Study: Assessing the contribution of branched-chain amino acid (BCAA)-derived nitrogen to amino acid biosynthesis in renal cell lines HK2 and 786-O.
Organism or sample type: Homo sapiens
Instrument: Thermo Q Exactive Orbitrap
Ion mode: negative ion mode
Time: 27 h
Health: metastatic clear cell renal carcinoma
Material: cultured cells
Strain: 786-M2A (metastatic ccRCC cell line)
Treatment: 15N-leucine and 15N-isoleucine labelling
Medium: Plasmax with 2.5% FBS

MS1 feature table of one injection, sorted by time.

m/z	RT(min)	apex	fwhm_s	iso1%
271.937	17.58	3.1e5	13	-
716.786	17.58	3.0e5	9	-
162.982	17.58	2.9e5	12	-
122.971	17.58	2.3e5	14	-
563.800	17.58	2.1e5	13	-
726.746	17.60	8.8e5	9	-
190.943	17.60	8.1e5	21	-
100.001	17.60	7.2e5	19	-
587.795	17.60	6.9e5	8	-
662.772	17.60	6.1e5	8	-
100.989	17.60	5.7e5	8	-
746.742	17.60	4.7e5	6	-
294.885	17.60	4.0e5	18	-
146.979	17.60	3.0e5	23	-
674.266	17.60	3.0e5	6	82
694.262	17.60	2.8e5	8	107
141.981	17.60	2.4e5	5	-
315.401	17.60	1.4e5	17	-
715.753	17.60	1.3e5	13	-
188.955	17.60	1.1e5	11	-
322.886	17.60	9.7e4	9	-
693.759	17.62	8.7e5	9	35
409.355	17.62	7.1e5	9	-
356.374	17.62	6.0e5	9	-
397.859	17.62	5.7e5	19	-
609.789	17.62	5.1e5	5	-
188.931	17.62	4.9e5	17	-
208.953	17.62	4.6e5	19	-
598.799	17.62	2.5e5	8	-
712.750	17.62	2.4e5	9	-
606.787	17.64	7.0e5	12	-
302.890	17.64	6.1e5	12	-
648.763	17.64	5.7e5	7	-
681.750	17.64	5.7e5	8	-
701.748	17.64	4.9e5	4	-
670.758	17.64	4.4e5	10	-
376.370	17.64	4.1e5	6	-
564.794	17.64	4.0e5	12	-
584.805	17.64	3.1e5	8	-
595.782	17.64	3.0e5	9	-
545.817	17.64	2.9e5	5	-
100.975	17.64	2.6e5	24	-
534.813	17.64	2.4e5	8	-
603.770	17.64	2.3e5	6	-
511.810	17.64	1.2e5	9	-
553.804	17.64	1.2e5	6	-
575.787	17.66	7.8e5	7	-
272.900	17.66	7.1e5	15	-
246.909	17.66	5.9e5	15	-
469.822	17.66	5.5e5	10	-
312.893	17.66	4.7e5	17	-
392.880	17.66	4.2e5	13	-
498.843	17.66	4.1e5	6	-
484.828	17.66	3.2e5	9	-
478.841	17.66	2.6e5	5	-
678.746	17.66	2.6e5	8	-
686.731	17.66	2.2e5	10	-
359.869	17.68	8.5e5	12	-
684.735	17.68	6.3e5	8	-
622.761	17.68	5.3e5	10	-
636.755	17.68	5.1e5	8	-
326.908	17.68	4.6e5	13	-
378.864	17.68	4.5e5	13	-
477.810	17.68	4.4e5	6	-
465.833	17.68	3.9e5	12	-
253.905	17.68	3.5e5	16	-
432.872	17.68	3.3e5	13	-
364.361	17.68	3.2e5	6	-
580.768	17.68	3.1e5	12	-
418.857	17.68	2.7e5	13	-
505.825	17.68	2.6e5	10	-
728.724	17.68	2.6e5	6	-
709.735	17.68	2.3e5	8	-
262.915	17.68	1.0e5	16	-
524.803	17.71	5.6e5	12	-
391.842	17.71	4.1e5	8	-
417.342	17.71	3.9e5	9	-
689.737	17.71	3.4e5	6	-
450.816	17.71	3.3e5	14	-
583.774	17.71	3.0e5	10	-
399.862	17.71	2.7e5	9	-
611.756	17.71	2.7e5	8	-
405.847	17.71	2.2e5	6	-
372.859	17.71	2.1e5	12	-
218.926	17.71	2.1e5	13	-
224.921	17.71	1.9e5	8	-
521.799	17.71	1.5e5	8	-
456.858	17.73	6.2e5	12	-
286.915	17.73	4.9e5	13	-
206.928	17.73	4.6e5	17	-
161.957	17.73	3.8e5	16	-
364.858	17.73	3.1e5	10	-
700.708	17.73	2.5e5	9	-
328.866	17.73	2.2e5	8	-
440.801	17.73	2.1e5	8	38
534.769	17.73	2.1e5	10	-
596.743	17.73	1.9e5	9	-
415.836	17.73	1.8e5	10	-
386.846	17.73	6.5e4	12	-
81.015	17.73	6.4e4	13	-
410.834	17.75	8.5e5	13	-
371.845	17.75	7.5e5	9	23
660.717	17.75	7.0e5	12	-
594.745	17.75	6.3e5	10	-
474.805	17.75	4.4e5	12	-
472.832	17.75	3.9e5	12	-
570.726	17.75	3.8e5	10	-
220.944	17.75	3.7e5	13	-
426.808	17.75	3.4e5	13	-
518.795	17.75	2.6e5	10	-
309.872	17.75	2.3e5	13	-
600.778	17.75	1.9e5	9	-
379.832	17.75	1.9e5	9	-
485.796	17.75	1.8e5	9	-
300.871	17.75	1.6e5	6	-
744.697	17.75	1.5e5	9	-
493.783	17.75	1.1e5	6	-
388.851	17.77	8.5e5	13	-
140.939	17.77	5.6e5	19	-
187.933	17.77	5.2e5	16	-
344.861	17.77	4.8e5	13	-
464.762	17.77	4.6e5	13	-
344.852	17.77	3.9e5	19	-
244.930	17.77	3.9e5	21	-
375.843	17.77	3.7e5	12	-
344.822	17.77	3.6e5	12	-
404.825	17.77	3.6e5	13	-
384.815	17.77	3.5e5	13	-
306.866	17.77	3.2e5	13	-
556.750	17.77	3.1e5	12	-
676.690	17.77	3.0e5	10	-
638.734	17.77	2.9e5	9	-
166.936	17.77	2.8e5	21	-
198.962	17.77	2.1e5	17	-
288.874	17.77	2.1e5	12	-
473.810	17.77	2.1e5	6	-
204.922	17.77	2.0e5	8	-
610.719	17.77	1.8e5	8	-
662.715	17.77	1.7e5	10	-
616.753	17.77	1.7e5	9	-
488.807	17.77	1.7e5	9	-
504.754	17.77	1.6e5	10	-
360.850	17.77	1.5e5	8	-
118.951	17.77	1.5e5	63	-
412.831	17.77	1.4e5	12	-
360.835	17.77	1.3e5	10	-
421.821	17.77	1.3e5	5	-
494.815	17.77	1.3e5	10	-
134.972	17.77	1.2e5	5	-
194.907	17.79	8.3e5	14	-
84.009	17.79	6.3e5	63	-
548.744	17.79	3.4e5	9	-
278.851	17.79	2.7e5	12	-
97.983	17.79	2.7e5	15	-
398.790	17.79	2.4e5	12	-
322.841	17.79	2.0e5	6	-
466.760	17.79	1.9e5	9	-
180.957	17.79	1.8e5	55	-
240.889	17.79	1.7e5	17	-
428.804	17.79	1.6e5	4	-
654.707	17.79	1.6e5	8	-
399.829	17.79	1.5e5	8	-
572.724	17.79	1.5e5	8	-
194.868	17.79	1.5e5	72	-
280.881	17.79	1.5e5	13	-
391.817	17.79	1.2e5	9	-
510.788	17.79	1.1e5	5	-
390.849	17.79	1.1e5	8	-
564.719	17.79	1.0e5	5	-
466.789	17.79	1.0e5	17	-
238.888	17.81	7.3e5	23	-
320.842	17.81	6.3e5	13	-
282.887	17.81	5.6e5	15	-
141.973	17.81	4.3e5	18	-
216.915	17.81	3.6e5	17	-
200.903	17.81	2.8e5	13	-
238.897	17.81	2.7e5	12	-
490.778	17.81	2.4e5	9	-
180.951	17.81	2.2e5	19	-
119.001	17.81	2.1e5	15	-
358.798	17.81	2.1e5	10	-
269.879	17.81	2.0e5	12	-
304.860	17.81	1.5e5	19	-
183.964	17.81	1.3e5	15	-
196.905	17.81	1.1e5	14	-
420.799	17.81	1.1e5	6	-
336.817	17.81	1.1e5	9	-
216.930	17.81	1.0e5	9	-
284.885	17.81	8.8e4	13	-
202.945	17.81	8.4e4	12	-
154.915	17.83	5.1e5	14	-
278.880	17.83	3.7e5	22	-
260.905	17.83	2.6e5	15	-
238.858	17.83	2.0e5	10	-
174.917	17.83	1.4e5	19	-
158.949	17.83	1.3e5	17	-
442.780	17.83	1.1e5	8	-
322.870	17.83	1.0e5	19	-
346.852	17.83	9.5e4	10	-
118.918	17.83	9.2e4	6	-
172.925	17.83	8.6e4	9	-
282.902	17.86	1.1e5	6	-
177.931	17.86	8.3e4	9	-
156.913	17.86	7.9e4	8	-
320.833	17.86	7.8e4	10	-
220.897	17.86	5.2e4	6	-
360.826	17.88	1.5e5	15	-
426.796	17.88	8.0e4	9	-
196.925	17.88	7.7e4	12	-
222.902	17.88	7.2e4	9	-
162.939	17.88	6.6e4	9	-
116.946	17.88	6.2e4	8	-
172.916	17.90	6.1e5	22	-
196.866	17.90	1.3e5	112	-
78.959	17.90	1.0e5	167	-
117.954	17.90	1.0e5	15	-
298.861	17.90	9.1e4	15	-
123.980	17.90	7.8e4	12	-
294.854	17.90	6.7e4	9	-
205.935	17.90	5.5e4	5	-
107.934	17.92	4.0e5	15	-
254.862	17.92	1.1e5	13	-
196.931	17.92	5.4e4	5	-
105.936	17.94	8.9e5	43	-
94.993	17.94	7.9e5	17	-
125.900	17.98	2.2e5	21	-
156.939	17.98	9.7e4	22	-
121.029	18.00	6.4e5	48	-
138.019	18.00	6.0e5	46	-
219.164	18.00	7.8e4	13	-
100.996	18.00	7.7e4	13	-
158.950	18.00	6.1e4	9	-
129.019	18.00	5.6e4	15	-
636.755	18.00	5.4e4	15	-
115.003	18.03	5.5e4	8	-
140.965	18.05	1.7e5	27	-
114.936	18.05	6.0e4	55	-
125.900	18.07	2.4e5	22	-
136.962	18.07	1.1e5	51	-
134.985	18.11	1.5e5	70	-
620.781	18.11	5.2e4	19	-
101.980	18.13	2.7e5	31	-
76.970	18.17	1.7e5	35	-
219.185	18.17	7.8e4	15	-
130.963	18.17	7.0e4	63	-
306.076	18.20	5.1e4	17	-
311.890	18.22	5.7e4	15	-
120.972	18.28	2.3e5	43	-
347.885	18.28	9.6e4	32	-
670.755	18.28	5.1e4	24	-
367.881	18.30	1.1e5	36	-
100.989	18.30	9.7e4	32	-
612.795	18.30	8.3e4	28	-
450.840	18.30	6.5e4	27	-
100.996	18.30	5.8e4	18	-
123.902	18.32	6.2e5	69	-
115.003	18.34	6.7e4	23	-
129.092	18.36	4.4e5	47	-
146.965	18.36	2.4e5	23	-
129.055	18.36	1.5e5	38	-
344.876	18.36	1.0e5	54	-
219.185	18.36	7.2e4	20	-
405.845	18.36	7.0e4	59	-
160.935	18.36	5.7e4	50	-
138.019	18.39	5.9e5	24	-
84.009	18.39	5.5e5	10	-
120.972	18.39	2.5e5	8	-
458.827	18.39	5.7e4	33	-
372.859	18.39	5.3e4	47	-
200.933	18.41	8.7e4	65	-
125.899	18.45	1.7e5	14	-
364.872	18.45	9.6e4	51	-
101.980	18.47	2.3e5	16	-
291.894	18.47	9.6e4	46	-
219.185	18.47	7.6e4	30	-
511.808	18.47	5.0e4	15	-
129.092	18.49	3.8e5	8	-
98.024	18.51	2.6e5	63	-
397.858	18.51	8.6e4	28	-
564.791	18.51	5.7e4	27	-
154.947	18.53	2.0e5	42	-
125.899	18.53	1.9e5	27	-
417.855	18.53	8.1e4	22	-
115.003	18.53	7.4e4	14	-
425.841	18.53	6.6e4	17	-
93.019	18.60	6.1e4	228	-
156.951	18.60	5.2e4	21	-
606.777	18.66	5.9e4	32	-
76.970	18.71	1.7e5	5	-
121.029	18.75	6.3e5	8	-
115.003	18.75	7.2e4	5	-
157.123	18.77	8.4e5	10	-
80.917	18.77	1.6e5	42	-
98.024	18.79	2.2e5	44	-
129.019	18.79	5.7e4	28	-
138.019	18.81	5.8e5	18	-
129.092	18.81	4.2e5	43	-
84.009	18.86	5.9e5	15	-
76.970	18.86	1.8e5	23	-
125.900	18.86	1.8e5	30	-
105.936	18.88	6.3e5	19	-
95.980	18.88	2.9e5	95	-
121.029	18.90	6.5e5	19	-
402.837	18.90	5.7e4	5	-
116.959	18.92	5.9e5	23	-
138.019	18.94	5.5e5	36	-
142.050	18.98	5.9e4	245	-
80.012	19.03	2.5e5	10	-
146.965	19.05	6.6e5	53	-
341.868	19.16	6.2e4	83	-
80.917	19.20	1.9e5	27	-
78.919	19.24	1.6e5	60	-
195.905	19.31	5.9e5	105	-
129.092	19.31	3.9e5	17	-
272.882	19.31	2.8e5	57	-
192.911	19.31	2.1e5	36	-
196.902	19.31	1.3e5	100	-
115.003	19.31	8.3e4	43	-
273.882	19.31	5.8e4	58	-
157.123	19.33	8.3e5	18	-
121.029	19.33	6.5e5	21	-
96.960	19.33	9.5e4	226	-
105.936	19.39	6.1e5	21	-
107.934	19.39	2.7e5	27	-
80.917	19.39	2.2e5	61	-
96.977	19.41	1.9e5	121	-
76.970	19.44	1.7e5	9	-
87.045	19.46	9.0e5	22	-
157.123	19.50	8.4e5	10	-
125.900	19.50	1.5e5	23	-
105.936	19.52	5.4e5	18	-
144.975	19.55	6.7e5	99	-
76.970	19.55	1.6e5	12	-
138.019	19.57	5.8e5	9	-
129.092	19.57	3.7e5	9	-
123.902	19.59	4.3e5	65	-
78.919	19.59	1.7e5	23	-
118.918	19.63	6.9e4	22	-
138.019	19.65	5.7e5	9	-
84.009	19.68	4.4e5	16	-
157.123	19.70	8.7e5	17	-
125.899	19.70	1.4e5	17	-
121.029	19.72	6.2e5	18	-
125.900	19.76	1.4e5	12	-
121.029	19.81	6.1e5	8	-
138.019	19.83	5.4e5	10	-
146.965	19.87	5.5e5	25	-
255.900	19.89	5.5e4	150	-
219.166	19.91	5.9e4	14	-
105.936	19.94	5.4e5	17	-
76.970	19.96	1.7e5	18	-
152.926	19.96	6.5e4	165	-
120.972	19.98	3.8e5	7	-
121.029	20.02	6.2e5	17	-
78.919	20.02	1.6e5	18	-
84.009	20.05	4.4e5	12	-
120.972	20.05	3.7e5	18	-
157.123	20.07	8.2e5	16	-
76.970	20.07	1.7e5	8	-
85.029	20.07	1.6e5	178	-
107.934	20.15	2.4e5	39	-
102.056	20.15	1.7e5	18	-
125.900	20.18	1.3e5	31	-
84.009	20.22	4.5e5	8	-
143.915	20.26	2.0e5	200	-
80.917	20.33	1.9e5	6	-
76.970	20.33	1.6e5	18	-
105.936	20.37	4.7e5	14	-
95.980	20.37	2.7e5	8	-
388.833	20.39	6.5e4	122	-
322.861	20.39	5.9e4	135	-
115.003	20.41	7.8e4	7	-
84.009	20.44	4.3e5	8	-
95.980	20.46	2.5e5	9	-
172.969	20.46	1.9e5	157	-
98.967	20.46	7.4e4	238	-
157.123	20.48	8.3e5	39	-
138.019	20.48	5.4e5	12	-
76.970	20.48	1.8e5	14	-
125.900	20.48	1.5e5	18	-
120.972	20.50	4.2e5	16	-
168.960	20.55	1.2e5	121	-
235.904	20.55	5.1e4	80	-
129.055	20.57	1.6e5	159	-
118.009	20.57	1.2e5	237	-
164.939	20.57	1.1e5	131	-
121.029	20.59	6.3e5	33	-
138.019	20.59	5.1e5	7	-
117.928	20.59	3.8e5	5	-
294.902	20.59	3.1e5	5	-
244.905	20.59	2.7e5	7	-
204.912	20.59	2.6e5	8	-
268.924	20.59	2.1e5	5	-
99.925	20.59	2.0e5	27	-
310.877	20.59	1.9e5	5	-
102.056	20.59	1.8e5	17	-
114.934	20.59	1.7e5	12	-
256.890	20.59	1.2e5	127	-
134.894	20.59	1.2e5	8	-
350.869	20.59	1.1e5	5	-
